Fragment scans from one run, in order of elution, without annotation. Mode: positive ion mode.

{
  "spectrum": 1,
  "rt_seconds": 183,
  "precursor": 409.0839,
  "productMz": [164.0889, 381.0849, 404.1190, 267.0797, 138.0802, 296.0267, 120.0459, 123.0762, 122.0527, 137.0768, 383.0790, 121.0465, 125.0713, 257.0044, 94.0367, 297.0282, 391.1647, 327.0880, 285.0390, 363.0901, 149.0667, 110.0686, 312.0577, 407.1101, 167.0772, 108.0527, 118.1010, 336.0127],
  "height": [999, 889, 310, 283, 272, 267, 254, 251, 230, 222, 219, 206, 190, 174, 163, 160, 160, 155, 150, 142, 139, 134, 128, 125, 123, 118, 115, 115]
}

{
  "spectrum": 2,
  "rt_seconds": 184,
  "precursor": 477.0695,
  "productMz": [341.0022, 404.0981, 381.0907, 267.0797, 363.0739, 339.0256, 382.0979, 362.0554, 321.0450, 341.1153, 268.0959, 365.0687, 99.9591, 312.0804, 125.0670, 278.0624, 324.0603, 274.0536, 364.0239, 166.0681, 383.0665, 100.9995, 349.0336, 301.9948, 369.0056, 161.9946, 320.0519, 299.0317],
  "height": [999, 947, 918, 676, 590, 519, 352, 347, 323, 319, 262, 262, 238, 228, 224, 224, 224, 214, 214, 209, 209, 205, 200, 190, 190, 185, 185, 181]
}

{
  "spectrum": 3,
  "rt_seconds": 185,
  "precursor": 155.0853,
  "productMz": [127.0815, 99.0862, 98.0517, 95.0575, 123.0575, 119.0595, 110.0616, 82.0615, 125.0689, 93.0432, 100.0732, 127.1622, 83.0614, 128.9640],
  "height": [999, 880, 500, 190, 128, 122, 111, 102, 97, 88, 85, 71, 28, 23]
}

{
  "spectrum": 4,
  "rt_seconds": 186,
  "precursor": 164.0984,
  "productMz": [121.0470, 120.0408, 94.0342, 108.0438, 122.0508, 119.0323, 123.0630, 107.0352, 93.0267, 96.0503, 105.0636, 109.0333, 149.0646, 112.0500, 110.0662, 137.0723, 152.0311, 92.0189, 118.0595, 151.0477, 138.0816, 98.0227, 111.0628, 106.0420, 117.0353, 148.0645, 104.0410, 95.0345],
  "height": [999, 745, 638, 364, 352, 279, 267, 214, 195, 137, 130, 95, 90, 88, 73, 66, 65, 64, 63, 50, 44, 43, 43, 41, 41, 41, 38, 35]
}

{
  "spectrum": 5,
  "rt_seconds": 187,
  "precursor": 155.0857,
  "productMz": [127.0858, 99.0833, 110.0542, 98.0542, 82.0505, 108.0625, 97.0590, 100.0911, 128.0918, 103.8735],
  "height": [999, 657, 374, 227, 161, 150, 119, 119, 108, 35]
}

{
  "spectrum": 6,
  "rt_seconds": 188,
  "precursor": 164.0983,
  "productMz": [121.0476, 120.0414, 94.0332, 108.0424, 119.0347, 93.0270, 122.0592, 107.0342, 123.0674, 96.0503, 124.0432, 95.0385, 135.0668, 138.0767, 137.0762, 149.0729, 151.0477, 105.0507, 106.0376, 109.0525, 148.0617, 92.0197, 110.0709, 139.0601, 133.0450, 152.0538, 113.0591],
  "height": [999, 498, 486, 332, 281, 233, 223, 176, 138, 120, 107, 100, 98, 92, 85, 85, 73, 66, 60, 53, 49, 47, 27, 27, 26, 22, 21]
}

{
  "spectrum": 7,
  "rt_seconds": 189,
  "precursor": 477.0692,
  "productMz": [381.0898, 340.9927, 404.1027, 362.0293, 228.0079, 339.0389, 363.0629, 267.1016, 320.0545, 379.0983, 382.0672, 364.0459, 429.0060, 385.1301, 322.0312, 361.0756, 323.0117, 325.0892, 321.0244, 393.0938, 365.9857, 91.0418, 359.2954, 341.1872, 384.0914, 138.9718, 230.1752, 350.0661],
  "height": [999, 290, 243, 180, 172, 168, 168, 158, 149, 143, 137, 131, 129, 126, 108, 106, 104, 104, 102, 102, 93, 91, 89, 87, 85, 83, 83, 83]
}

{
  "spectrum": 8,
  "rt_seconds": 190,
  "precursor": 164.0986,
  "productMz": [121.0471, 120.0420, 94.0347, 119.0327, 93.0258, 108.0449, 122.0531, 107.0289, 95.0433, 92.0138, 105.0293, 137.0760, 96.0462, 124.0313, 149.0646, 97.0473, 148.0538, 86.0542, 109.0498, 112.0491, 123.0757, 162.0769, 152.0346, 138.0758, 113.0577, 120.8366, 128.0457, 130.0546],
  "height": [999, 907, 591, 403, 394, 354, 320, 219, 149, 138, 135, 135, 124, 121, 93, 87, 70, 60, 55, 53, 53, 52, 39, 38, 31, 31, 25, 25]
}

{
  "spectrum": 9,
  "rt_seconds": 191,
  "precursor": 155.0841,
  "productMz": [127.0832, 99.0798, 107.0672, 110.0576, 94.0542, 97.0891, 125.0709, 128.0987, 98.0656, 112.0814, 133.0729, 136.0573, 96.0071, 62.0596],
  "height": [999, 803, 506, 479, 331, 331, 304, 283, 270, 236, 236, 236, 223, 74]
}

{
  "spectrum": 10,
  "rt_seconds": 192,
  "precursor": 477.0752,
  "productMz": [381.0882, 321.0072, 404.0902, 267.0797, 341.0022, 365.0767, 345.0584, 366.0448, 322.0004, 323.0070, 363.0606, 307.0277, 139.0901, 371.0284, 259.0768, 336.9963, 250.0196, 359.0339, 364.0435, 362.0241, 382.0625, 411.0379, 433.0269, 462.0739, 275.9660, 340.0504, 143.0203, 380.0834],
  "height": [999, 710, 396, 362, 355, 289, 286, 238, 196, 193, 186, 172, 165, 165, 162, 145, 141, 141, 141, 138, 138, 138, 134, 131, 127, 124, 121, 121]
}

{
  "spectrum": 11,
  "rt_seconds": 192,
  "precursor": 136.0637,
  "productMz": [120.0394, 91.0454, 92.0440, 94.0567, 107.0544],
  "height": [999, 965, 825, 355, 235]
}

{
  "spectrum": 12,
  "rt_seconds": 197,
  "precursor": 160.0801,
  "productMz": [130.0635, 115.0501, 117.0575, 103.0509, 132.0739, 102.0422, 133.0855, 104.0457, 116.0522, 127.0509, 89.0204, 113.0387, 152.9117],
  "height": [999, 936, 642, 639, 436, 237, 215, 209, 174, 139, 107, 104, 44]
}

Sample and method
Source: Bacillus velezensis
Acquired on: micrOTOF-Q II
Preparation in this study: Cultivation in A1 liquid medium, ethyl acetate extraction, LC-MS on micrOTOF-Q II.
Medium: A1 liquid medium
Material: culture extract
Extract: ethyl acetate
Study: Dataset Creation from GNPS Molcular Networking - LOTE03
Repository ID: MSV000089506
